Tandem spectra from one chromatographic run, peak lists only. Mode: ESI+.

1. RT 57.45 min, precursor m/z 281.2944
81.1177:0.053 120.9478:0.047 177.1189:0.046 184.2169:0.060 212.2563:0.068 247.3117:0.500 263.1802:0.109 264.2799:0.287 265.3174:1.000

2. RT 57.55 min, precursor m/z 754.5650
266.2821:0.036 267.3051:0.038 364.3285:0.812 365.3121:1.000 366.2916:0.466 389.3536:0.236 390.3687:0.466 391.3618:0.339 392.3334:0.022 613.6514:0.126 695.5385:0.121 711.5933:0.077 735.6979:0.063 736.6752:0.310

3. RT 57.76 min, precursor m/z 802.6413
183.9917:0.891 184.9890:0.174 186.0950:0.050 385.2891:0.259 412.4489:0.017 413.4031:0.017 416.2904:0.016 418.3305:1.000 492.4568:0.019 505.5015:0.012 603.6699:0.036 617.6988:0.014 660.7768:0.044 661.6405:0.049 678.6724:0.031 743.8131:0.023 744.7734:0.036 757.7247:0.032 758.6166:0.309 759.6824:0.181 783.7768:0.025 784.6913:0.167

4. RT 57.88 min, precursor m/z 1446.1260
341.2505:0.023 364.2805:0.040 395.4127:0.013 504.4816:0.014 573.6964:0.012 603.6362:0.292 604.6971:0.273 629.5519:0.022 683.5413:0.016 684.6872:0.025 702.5833:0.042 703.6193:0.041 742.7121:0.016 743.9316:0.163 744.6796:1.000 745.6408:0.922 766.4690:0.019 770.0278:0.019 967.0438:0.025 967.8676:0.044 1015.8649:0.014 1202.4554:0.017

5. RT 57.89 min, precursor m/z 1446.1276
339.3130:0.012 364.3224:0.021 603.6087:0.280 683.6390:0.024 684.6467:0.025 685.6259:0.013 702.6506:0.045 742.7009:0.098 743.7573:0.157 744.7169:1.000 745.7779:0.013 966.9861:0.018 1399.1735:0.011

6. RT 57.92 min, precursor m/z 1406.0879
339.2991:0.099 340.3667:0.115 364.2744:0.453 365.2747:0.278 366.3282:0.059 462.3788:0.046 561.6634:0.099 562.5796:0.135 563.6505:0.103 685.7006:0.071 686.7150:0.034 701.6405:0.044 702.6964:0.712 703.6165:1.000 704.6251:0.521 801.3362:0.020 925.1031:0.157 925.9181:0.273 926.9506:0.302 1153.6677:0.056 1154.6107:0.053 1264.6595:0.030

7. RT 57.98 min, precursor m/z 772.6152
183.9710:1.000 184.9344:0.191 185.9628:0.059 504.4771:0.034 505.3745:0.047 506.3807:0.036 507.3731:0.016 629.5493:0.013 630.6523:0.026 631.5871:0.164 711.6658:0.016 712.5630:0.058 713.5029:0.026 714.3360:0.011 729.5958:0.026 772.6180:0.054

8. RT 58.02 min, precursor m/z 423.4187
97.0707:0.014 109.1151:0.010 111.0830:0.015 125.0685:0.013 139.0480:0.010 149.0764:0.012 163.0765:0.010 177.1905:0.010 181.0852:0.011 195.1401:0.012 205.1993:0.010 209.1286:0.011 223.1382:0.011 237.1716:0.012 251.2052:0.013 265.2355:0.012 331.3591:0.049 333.3503:0.031 349.3630:0.127 351.3435:0.041 367.3417:0.010 369.4015:1.000

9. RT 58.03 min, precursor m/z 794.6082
183.9650:0.815 508.4747:0.017 526.3504:0.078 652.7507:0.025 653.5933:1.000 733.5464:0.022 734.5595:0.248 735.5759:0.114 750.5797:0.014

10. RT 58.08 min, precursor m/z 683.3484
179.1357:0.017 291.3229:0.120 309.2700:1.000 339.9748:0.283 441.2752:0.063 442.3763:0.058 443.4173:0.032 515.4766:0.021 536.9178:0.071 537.5822:0.856 544.5754:0.018 558.6346:0.035 559.5707:0.386 562.5821:0.160 563.6326:0.129 584.6230:0.188 585.5900:0.115 627.4679:0.025 663.3079:0.014 664.4679:0.043 665.2018:0.030 666.2101:0.964

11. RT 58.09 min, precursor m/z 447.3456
83.0233:0.015 85.0692:0.214 99.0235:0.173 141.0751:0.795 148.9860:0.072 167.0907:0.012 289.1478:1.000 307.2135:0.345 429.4706:0.053 431.1231:0.032

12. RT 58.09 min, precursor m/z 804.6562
93.0693:0.029 95.0850:0.067 97.1012:0.034 102.0553:0.030 105.0699:0.026 109.1009:0.035 121.1010:0.046 124.9993:0.039 131.0846:0.029 135.1160:0.033 146.9813:0.054 164.0093:0.031 184.0732:1.000 185.0762:0.112 186.0784:0.053 385.2743:0.071 386.2774:0.111 387.2811:0.081 415.3198:0.147 605.5496:0.400 663.5382:0.037 745.5081:0.043

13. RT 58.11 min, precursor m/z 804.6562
183.9817:0.049 184.9923:0.010 386.3651:0.031 387.4003:0.018 390.3233:0.115 415.4428:0.039 418.3676:0.085 419.3492:0.112 420.3925:0.078 605.6467:1.000 619.6860:0.104 635.6030:0.041 663.7038:0.106 745.6241:0.153 746.7739:0.254 761.0226:0.020 761.7077:0.025 786.6517:0.073 787.8015:0.042

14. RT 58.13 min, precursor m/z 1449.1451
591.7559:0.018 605.6683:0.034 703.7640:0.023 720.7006:0.099 721.6400:0.034 743.6831:0.033 745.1589:0.033 746.6506:1.000 747.6073:0.870 748.3052:0.026 753.6633:0.020 756.6829:0.023 768.7448:0.050 782.6872:0.022 842.6500:0.019 885.7139:0.019 887.9381:0.017 968.9166:0.161 969.9042:0.077 1190.6663:0.018 1308.3209:0.023 1430.2550:0.035

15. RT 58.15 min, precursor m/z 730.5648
95.0852:0.037 96.0886:0.016 97.1009:0.029 109.1008:0.024 111.1166:0.018 121.1011:0.029 135.1167:0.035 136.1200:0.017 149.1326:0.019 184.0733:0.199 248.2453:0.018 265.2527:0.027 266.2557:0.029 292.2998:0.056 293.3028:0.073 294.3064:0.026 339.2892:0.638 340.2925:1.000 341.2953:0.601 390.2768:0.094 391.2800:0.157 392.2825:0.086

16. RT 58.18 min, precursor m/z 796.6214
184.0072:1.000 184.9988:0.081 185.9919:0.013 509.4792:0.011 526.4031:0.024 527.4312:0.039 528.4896:0.015 613.6183:0.074 654.6983:0.014 655.6625:0.204 735.7448:0.011 736.7131:0.129 737.6016:0.443

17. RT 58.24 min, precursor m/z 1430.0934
339.2453:0.199 364.2085:0.209 390.3108:0.385 392.3965:0.029 462.3319:0.030 561.6733:0.093 569.8376:0.017 587.5498:0.148 684.7993:0.044 701.1749:0.013 702.5889:0.656 710.5736:0.086 726.6819:0.015 728.5763:1.000 950.8915:0.383 978.9542:0.025 1289.1759:0.014

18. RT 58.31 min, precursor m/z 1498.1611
746.7102:0.343 748.5975:0.103 749.5964:0.126 763.4569:0.046 796.6447:1.000 871.5901:0.175 907.5986:0.097 911.7180:0.358 930.5822:0.336 996.8608:0.119 1018.9301:0.123 1130.6196:0.318 1352.0481:0.340 1436.5432:0.055 1438.0018:0.229 1467.8854:0.117

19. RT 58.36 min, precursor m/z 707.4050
151.1702:0.011 184.0888:0.063 235.2648:0.015 237.2743:0.018 249.2571:0.011 263.3226:0.012 277.3231:0.011 322.0106:0.370 333.3502:0.287 351.3436:1.000 371.1721:0.015 441.3843:0.020 561.6139:0.039 565.6785:0.019 566.6922:0.044 583.5858:0.085 587.7348:0.032 609.6627:0.047 649.6854:0.011 688.3933:0.041 689.7532:0.166 690.4456:0.542

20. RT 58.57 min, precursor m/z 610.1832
147.0656:0.044 149.0448:0.137 167.0555:0.018 221.0844:0.322 225.0432:0.019 239.0951:0.100 266.9991:0.107 281.0513:0.197 285.0098:0.206 299.0619:0.131 326.9662:0.030 339.0388:0.011 344.9766:0.031 355.0702:1.000 373.0801:0.010 400.9849:0.158 415.0369:0.100 418.9952:0.044 489.0551:0.021

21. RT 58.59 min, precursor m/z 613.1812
149.0449:0.239 221.0844:0.381 222.0851:0.244 223.0807:0.199 239.0951:0.116 268.9961:0.101 281.0510:0.156 282.0515:0.161 283.0483:0.168 285.0094:0.197 286.0100:0.187 287.0071:0.206 299.0616:0.109 301.0598:0.108 355.0702:0.424 356.0702:0.792 357.0676:1.000 358.0680:0.921 402.9821:0.157 403.9824:0.188 417.0341:0.104 418.0342:0.139

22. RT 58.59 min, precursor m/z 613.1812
221.0852:0.043 222.2105:0.043 223.0720:0.036 267.0773:0.014 268.0326:0.014 270.0375:0.014 281.0727:0.029 282.0661:0.038 283.0481:0.042 284.0964:0.029 355.0964:0.338 356.1093:0.785 357.0980:0.958 358.1074:1.000 372.1918:0.046 373.1256:0.068 374.2332:0.052 417.1971:0.015 418.2008:0.016 580.1964:0.119 594.7215:0.013 596.1181:0.087

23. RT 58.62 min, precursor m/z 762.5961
183.9701:1.000 184.9381:0.097 185.9911:0.023 294.3024:0.030 295.3137:0.031 607.4009:0.018 663.5154:0.214 744.8177:0.011

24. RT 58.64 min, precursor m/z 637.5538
171.1167:0.035 269.3235:0.024 289.3112:0.040 305.3549:0.109 307.3363:1.000 309.3687:0.026 311.3061:0.069 313.3271:0.038 329.3889:0.024 333.3972:0.027 385.4639:0.027 503.5121:0.026 525.4091:0.028 563.8039:0.030 579.6173:0.038 581.3414:0.743 582.3270:0.095 591.6480:0.023 601.6437:0.047 619.6372:0.435 620.6009:0.034 629.4400:0.035

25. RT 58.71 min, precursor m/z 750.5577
95.0852:0.021 109.1008:0.021 120.9659:0.156 145.9976:0.037 164.0083:0.417 184.0733:1.000 185.0770:0.396 186.0776:0.329 187.0814:0.072 307.2992:0.079 361.2758:0.029 387.2899:0.092 414.2755:0.030 439.2203:0.093 441.2393:0.025 495.2352:0.035 587.5399:0.168 607.3914:0.028 609.5220:0.190 627.5293:0.021 663.4492:0.021 707.4985:0.758

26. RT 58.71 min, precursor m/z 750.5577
164.0820:0.026 184.0339:0.217 185.0163:0.104 186.0986:0.098 187.0895:0.013 364.3740:0.092 387.3768:0.039 390.3122:0.039 392.3515:0.034 412.3887:0.019 414.4091:0.087 439.4005:0.018 457.3849:0.019 485.3138:0.011 587.6387:0.041 609.6675:0.072 625.7020:0.010 626.7717:0.012 627.6832:0.048 663.6125:0.094 707.5985:1.000 732.7139:0.033

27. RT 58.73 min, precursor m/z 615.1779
149.0448:0.442 151.0414:0.332 221.0841:0.339 222.0855:0.294 223.0805:0.540 267.9991:0.221 268.9961:0.469 269.9955:0.241 283.0475:0.419 284.0489:0.283 286.0111:0.274 287.0067:0.629 288.0054:0.580 289.0034:0.360 301.0571:0.260 357.0674:0.632 358.0677:1.000 359.0648:0.541 360.0648:0.419 403.9812:0.365 404.9790:0.332 405.9822:0.333

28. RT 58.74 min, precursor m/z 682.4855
199.1998:0.196 277.2135:0.064 371.3650:0.070 395.4109:0.067 408.4750:0.065 441.5079:0.131 466.6793:0.069 536.5991:0.229 537.6385:0.314 545.5662:0.088 559.7809:0.134 562.6994:0.245 563.5875:0.078 567.5372:0.074 570.6232:0.122 580.5688:0.070 584.6813:0.302 626.6676:0.062 664.7021:0.186 665.6417:1.000 673.6291:0.091 674.5683:0.082

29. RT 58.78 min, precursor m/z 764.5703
100.1117:0.060 101.1151:0.017 124.9997:0.028 184.0732:1.000 185.0767:0.254 186.0775:0.107 609.3917:0.012

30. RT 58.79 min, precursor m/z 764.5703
184.0319:1.000 184.9885:0.264 186.0856:0.062 378.4066:0.028 387.4739:0.013 404.3104:0.021 579.7732:0.015 584.7682:0.013 609.4534:0.028 663.5352:0.025 664.5875:0.113 665.6274:0.245 746.7180:0.018

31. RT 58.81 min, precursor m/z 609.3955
147.0657:0.029 149.0449:0.090 201.9179:0.015 221.0843:0.238 239.0951:0.063 266.9983:0.047 281.0507:0.144 285.0092:0.104 299.0609:0.096 355.0698:1.000 400.9830:0.089 415.0367:0.087 418.9961:0.025 440.2011:0.023 441.2094:0.034 489.0564:0.042 495.2589:0.018 496.2689:0.181 497.2722:0.412 552.3311:0.076 553.3360:0.286 609.3957:0.062

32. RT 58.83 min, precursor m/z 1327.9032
327.1668:0.018 328.0903:0.025 383.2509:0.031 384.1830:0.014 439.3278:0.087 440.2801:0.081 495.3101:0.192 496.2958:0.219 497.2941:0.114 551.3654:0.172 552.3906:0.251 553.4055:0.107 607.5004:0.211 608.4634:0.354 609.4744:0.194 663.4646:0.579 664.5652:1.000 665.5095:0.540 666.1841:0.017 760.6815:0.014

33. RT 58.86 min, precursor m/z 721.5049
166.1451:0.011 184.0547:1.000 185.1215:0.245 186.0508:0.062 359.3082:0.023 365.0997:0.011 430.5278:0.019 565.6464:0.018 580.6259:0.031 581.7418:0.050 598.8350:0.040 607.6010:0.016 663.5664:0.466 664.7135:0.023 689.5842:0.013 705.4471:0.019

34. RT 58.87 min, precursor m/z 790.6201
183.9882:1.000 184.9754:0.184 185.9572:0.036 506.3796:0.016 663.5621:0.018 747.5952:0.015

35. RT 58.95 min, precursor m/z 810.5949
146.9818:0.703 184.0733:0.268 467.2536:0.027 526.3287:0.013 605.5506:0.397 627.5319:1.000 751.5241:0.724 810.5983:0.481

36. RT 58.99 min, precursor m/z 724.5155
163.9202:0.051 184.0856:0.046 185.0994:0.030 361.2670:0.363 364.3014:0.970 386.3596:0.081 459.4720:0.034 468.5543:0.045 484.3865:0.030 561.6808:0.030 583.5065:0.084 599.6027:0.133 600.6313:0.155 601.6949:0.050 663.5701:0.071 664.6705:0.096 665.6261:0.097 667.5827:0.043 668.7207:0.040 681.6577:1.000 706.7342:0.180 707.6943:0.049

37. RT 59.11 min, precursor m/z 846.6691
125.0000:0.024 146.9817:0.087 159.0139:0.013 184.0732:1.000 203.0975:0.017 230.9067:0.014 283.2590:0.021 309.2774:0.016 519.0382:0.015 525.9380:0.016 592.8434:0.016 593.1273:0.014 641.5828:0.028 661.6165:0.029 662.5488:0.030 663.5613:0.072 685.0120:0.013 705.5801:0.165 716.8922:0.014 761.8961:0.014 787.5507:0.142 846.6795:0.048

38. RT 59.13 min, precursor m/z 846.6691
184.0125:0.113 397.3579:0.012 464.4895:0.010 552.6172:0.010 659.7823:0.015 660.7572:0.016 661.7285:0.583 663.7252:0.012 704.5517:0.020 705.6899:1.000 706.2981:0.034 723.6150:0.040 745.6671:0.018 748.3307:0.012 786.5612:0.152 787.6883:0.738 788.7407:0.385 810.9774:0.012 816.9659:0.012 828.0280:0.011 828.8473:0.032 829.8141:0.022

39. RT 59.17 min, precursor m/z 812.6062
124.9998:0.014 146.9818:0.901 147.9852:0.054 148.9859:0.018 184.0733:0.764 185.0769:0.031 207.9982:0.099 467.2531:0.024 468.2566:0.026 527.3295:0.011 605.5505:0.099 606.5534:0.374 607.5575:0.133 627.5314:0.177 628.5349:1.000 629.5387:0.340 751.5220:0.055 752.5273:0.726 753.5316:0.295 769.5175:0.011 812.6075:0.224

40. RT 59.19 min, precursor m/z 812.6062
184.0058:0.038 606.6476:0.011 627.6444:0.034 628.6387:0.150 629.6279:0.054 751.6940:0.094 752.6257:1.000 753.5488:0.354

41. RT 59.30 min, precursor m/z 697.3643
151.1391:0.012 209.1540:0.016 305.3015:0.203 306.3087:0.026 323.3110:1.000 324.2755:0.148 339.9924:0.328 340.9631:0.017 678.5579:0.029 680.2492:0.476 681.3180:0.074

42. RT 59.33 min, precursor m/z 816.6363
183.9813:1.000 184.9762:0.252 185.9657:0.096 385.2903:0.037 432.3618:0.162 504.4166:0.015 506.4600:0.017 534.4155:0.014 551.4966:0.011 552.5837:0.013 605.6425:0.015 631.6890:0.249 633.6124:0.012 674.0916:0.011 675.6848:0.026 693.5621:0.020 757.5410:0.433 758.4931:0.014 773.5298:0.024 798.0047:0.010 798.7101:0.046 799.7063:0.025

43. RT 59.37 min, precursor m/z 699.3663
193.1666:0.011 197.2397:0.011 221.2452:0.015 323.3315:0.811 324.3388:0.365 325.3686:0.456 340.1440:0.095 341.0510:0.091 342.0756:0.173 557.4000:0.016 680.0298:0.032 681.2812:0.184 682.3636:1.000 682.9691:0.037

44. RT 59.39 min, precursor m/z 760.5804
184.0046:1.000 184.9454:0.101 606.5883:0.018 636.6942:0.010 743.6848:0.010 760.5911:0.114

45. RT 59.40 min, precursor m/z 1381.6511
592.4390:0.408 738.7883:0.108 772.6077:0.148 788.7969:0.162 789.8315:0.704 796.6527:0.205 810.6908:0.167 814.9171:1.000 815.7878:0.463 837.8629:0.217 852.8883:0.271 994.2218:0.262 999.1953:0.101 1223.1334:0.133 1275.7533:0.166 1296.1335:0.331 1299.2133:0.299 1309.4113:0.215 1319.1332:0.184 1321.1819:0.635 1350.3195:0.131 1363.9955:0.410

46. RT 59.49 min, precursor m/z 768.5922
184.0518:0.039 563.6874:0.021 585.6469:0.019 613.7527:0.014 627.6724:0.129 708.8057:0.077 709.6530:1.000 725.6265:0.170

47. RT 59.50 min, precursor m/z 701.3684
138.0943:0.048 166.1465:0.041 196.2002:0.038 263.2656:0.047 325.3642:0.263 326.3548:0.080 341.0983:0.037 342.1768:0.115 343.2578:0.087 364.4354:0.071 367.4243:0.055 368.3411:0.039 402.4419:0.039 524.4247:0.042 531.8674:0.056 641.8747:0.234 642.7022:0.053 643.7059:0.038 664.8950:0.030 682.5995:0.105 683.6462:0.604 684.4282:1.000

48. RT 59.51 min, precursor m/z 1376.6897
445.0408:0.242 630.6404:0.345 702.7814:0.172 713.3527:0.305 788.8815:0.381 794.6099:0.211 798.7297:0.620 810.7039:0.474 811.6450:0.301 826.7037:0.297 939.9387:0.175 972.7961:0.275 999.8768:0.178 1029.1373:0.544 1049.0409:0.214 1091.8110:0.864 1117.5560:0.224 1132.0398:0.354 1145.2286:0.386 1277.7489:0.381 1329.7252:1.000 1358.0754:0.791

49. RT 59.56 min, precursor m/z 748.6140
184.0085:1.000 185.0033:0.241 186.0019:0.078 364.2386:0.018 483.5343:0.010 605.6607:0.018 606.6807:0.029 607.6830:0.201 624.8162:0.010 730.7159:0.011

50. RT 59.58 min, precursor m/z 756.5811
95.0851:0.036 109.1008:0.023 121.1011:0.017 146.9817:0.095 184.0732:0.141 294.3151:0.032 295.3192:0.040 363.2893:0.547 364.2923:1.000 365.2953:0.607 391.3202:0.060 392.3219:0.143 393.2962:0.181 394.2982:0.089 483.3685:0.017 551.5461:0.068 573.4725:0.030 573.5472:0.016 615.5713:0.030 697.5153:0.216 738.5695:0.024 756.5895:0.075

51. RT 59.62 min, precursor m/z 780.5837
363.3135:0.139 364.2839:0.053 387.3237:0.115 388.3191:0.245 389.3546:0.152 390.3314:0.176 391.3848:0.070 392.3407:0.523 393.3452:0.717 394.3264:0.349 417.4362:0.046 418.3541:0.591 420.3942:0.103 421.3856:0.122 422.4590:0.088 497.4865:0.030 597.5748:0.036 639.6472:0.917 721.5824:1.000 736.6669:0.039 761.6812:0.050 762.6741:0.322

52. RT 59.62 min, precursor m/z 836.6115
95.0853:0.022 97.1010:0.010 109.1010:0.020 121.1011:0.011 135.1167:0.016 146.9817:1.000 184.0732:0.287 207.9983:0.011 265.2520:0.030 293.2838:0.031 467.2529:0.066 495.2852:0.024 504.3461:0.015 631.5651:0.544 653.5464:0.869 777.5398:0.187 836.6202:0.059

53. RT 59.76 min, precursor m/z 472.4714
123.0941:0.041 135.0486:0.045 203.0517:0.203 204.1505:0.092 207.1230:0.059 214.0294:0.042 337.2990:0.038 341.1774:0.067 361.2867:0.046 364.3684:0.041 388.4626:0.052 395.3579:0.070 412.3076:0.053 414.2664:0.109 417.2333:0.851 436.4113:0.042 437.3829:0.115 454.4178:0.535 455.4484:0.692 456.2937:0.091 464.5131:0.041 472.4776:1.000

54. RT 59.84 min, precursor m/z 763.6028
183.9910:1.000 184.9821:0.185 186.0075:0.043 339.8719:0.017 525.4152:0.013 564.7596:0.013 577.7611:0.030 578.5996:0.173 608.7505:0.017 638.7084:0.017 639.6877:0.030 663.5575:0.016 664.5688:0.075 665.5386:0.046 703.6150:0.015 721.6595:0.010 744.9614:0.017 745.7924:0.029

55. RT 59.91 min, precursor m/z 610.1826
147.0656:0.135 149.0447:0.432 167.0553:0.058 221.0842:0.643 225.0428:0.053 239.0948:0.198 266.9987:0.396 281.0509:0.481 281.2461:0.026 282.2508:0.026 285.0095:0.719 299.0616:0.339 310.2831:0.025 326.9657:0.095 339.0383:0.030 344.9760:0.111 355.0697:1.000 400.9840:0.367 415.0366:0.091 418.9940:0.113 497.2732:0.033 591.6272:0.059

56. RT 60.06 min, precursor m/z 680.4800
242.9653:0.070 269.3272:0.060 295.2698:0.047 311.3279:0.067 353.2221:0.080 424.3340:0.050 441.1391:0.062 557.7981:0.089 561.6203:0.064 568.4548:0.148 574.6776:0.047 583.6732:0.053 606.4465:0.048 617.6271:0.062 622.0143:0.127 622.7815:0.215 624.5178:0.300 630.6083:0.069 637.4247:0.087 638.5196:0.049 662.5717:1.000 663.6289:0.633

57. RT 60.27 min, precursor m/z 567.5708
283.3213:0.235 284.3469:0.017 310.3819:1.000 311.3008:0.261 312.3177:0.021 327.4002:0.228 328.3644:0.321 329.3662:0.037 548.6303:0.287 549.6292:0.062

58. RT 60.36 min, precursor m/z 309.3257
309.2535:0.006 309.2686:0.008 309.3265:1.000

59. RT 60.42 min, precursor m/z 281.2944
109.1464:0.029 114.0421:0.054 151.0702:0.047 163.2139:0.038 167.2050:0.044 170.1164:0.026 184.1849:0.060 185.1989:0.025 198.1312:0.051 223.2148:0.036 247.2295:0.521 263.2042:0.136 264.2235:0.251 265.2502:1.000

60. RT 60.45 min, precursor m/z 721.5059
184.0095:1.000 184.9971:0.093 371.0947:0.017 565.7178:0.038 580.6373:0.035 597.5985:0.035 606.6938:0.014 623.6794:0.015 661.5940:0.028 675.7185:0.010 703.6787:0.072 704.4899:0.012

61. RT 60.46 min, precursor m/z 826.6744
95.0853:0.027 109.1012:0.024 120.9660:0.184 121.1015:0.022 124.0372:0.031 124.9376:0.038 124.9997:0.052 164.0083:0.087 167.9796:0.136 176.9930:0.029 184.0733:1.000 185.0772:0.076 185.9900:0.048 186.0776:0.028 222.0137:0.068 335.3315:0.048 487.2234:0.064 605.5548:0.029 643.5806:0.083 685.5532:0.035 703.5598:0.025 783.5193:0.086

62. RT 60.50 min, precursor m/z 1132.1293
469.5699:1.000 565.5709:0.271 566.7230:0.200 594.6694:0.081 685.5687:0.492 710.7529:0.088 762.7062:0.115 782.8373:0.088 810.7783:0.061 825.5127:0.053 863.4636:0.055 915.6624:0.073 968.9493:0.054 971.1878:0.090 975.9121:0.054 1009.8785:0.067 1055.9971:0.052 1057.8425:0.105 1072.8257:0.061 1076.2197:0.098 1114.0082:0.092 1114.7432:0.049

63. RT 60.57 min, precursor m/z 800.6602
183.9816:1.000 184.9537:0.178 185.9636:0.039 489.2830:0.017 507.2383:0.018 615.6092:0.039 620.6791:0.140 631.6337:0.050 657.7607:0.028 658.6343:0.035 659.6249:0.365 660.6654:0.015 677.6637:0.038 739.6523:0.016 740.6226:0.029 741.5380:0.066 742.7100:0.017 757.5212:0.282 758.6447:0.038 764.7317:0.016 782.5846:0.572 783.8199:0.025

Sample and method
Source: Homo sapiens
Acquired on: LTQ Orbitrap Velos
Material: Calu-3 2B4 cells
Time: 18 hours
Method: lipidomics, positive mode
Treatment: MERS-CoV expressing RFP infection
Title: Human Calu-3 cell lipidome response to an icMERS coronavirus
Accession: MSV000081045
